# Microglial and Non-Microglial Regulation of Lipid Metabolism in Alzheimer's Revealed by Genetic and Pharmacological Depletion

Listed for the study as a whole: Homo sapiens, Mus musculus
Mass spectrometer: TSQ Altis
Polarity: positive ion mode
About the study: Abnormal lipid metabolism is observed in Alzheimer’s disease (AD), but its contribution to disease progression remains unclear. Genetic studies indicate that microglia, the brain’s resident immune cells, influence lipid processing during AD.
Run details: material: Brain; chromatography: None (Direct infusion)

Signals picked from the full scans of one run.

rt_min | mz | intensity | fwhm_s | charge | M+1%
0.96 | 914.7 | 4.1e5 | 247 | - | -
0.96 | 910.9 | 2.9e5 | 254 | - | -
0.96 | 995.5 | 2.8e5 | 264 | - | -
0.96 | 913.0 | 2.8e5 | 3 | - | -
0.96 | 981.5 | 2.7e5 | 8 | - | -
0.97 | 626.1 | 5.6e5 | 250 | - | -
0.97 | 516.5 | 5.1e5 | 10 | - | -
0.97 | 729.5 | 4.9e5 | 13 | - | -
0.97 | 640.9 | 4.1e5 | 256 | - | -
0.97 | 869.7 | 3.2e5 | 245 | - | -
0.97 | 867.2 | 3.1e5 | 8 | - | -
0.97 | 978.0 | 3.0e5 | 253 | - | -
0.97 | 886.6 | 2.9e5 | 258 | - | -
0.97 | 988.3 | 2.8e5 | 257 | - | -
0.98 | 881.4 | 5.6e5 | 256 | - | -
0.98 | 630.5 | 3.9e5 | 246 | - | -
0.98 | 874.4 | 3.9e5 | 331 | - | -
0.98 | 839.2 | 3.8e5 | 244 | - | -
0.98 | 958.7 | 3.1e5 | 252 | - | -
0.98 | 519.7 | 3.0e5 | 5 | - | -
0.99 | 510.2 | 1.3e6 | 11 | - | -
0.99 | 580.5 | 6.8e5 | 7 | - | -
0.99 | 594.4 | 6.7e5 | 13 | - | -
0.99 | 609.3 | 6.1e5 | 249 | - | -
0.99 | 664.8 | 5.5e5 | 247 | - | -
0.99 | 684.1 | 4.6e5 | 249 | - | -
0.99 | 641.9 | 4.2e5 | 247 | - | -
0.99 | 601.6 | 3.9e5 | 247 | - | -
0.99 | 640.0 | 3.8e5 | 244 | - | -
0.99 | 951.4 | 3.3e5 | 245 | - | -
0.99 | 902.1 | 3.2e5 | 244 | - | -
0.99 | 729.1 | 3.0e5 | 254 | - | -
0.99 | 938.0 | 2.9e5 | 247 | - | -
0.99 | 663.9 | 2.9e5 | 247 | - | -
0.99 | 956.2 | 2.9e5 | 252 | - | -
0.99 | 857.4 | 2.8e5 | 254 | - | -
1.00 | 637.3 | 6.6e5 | 323 | - | -
1.00 | 564.2 | 5.5e5 | 4 | - | -
1.00 | 831.7 | 4.6e5 | 246 | - | -
1.00 | 621.7 | 4.3e5 | 6 | - | -
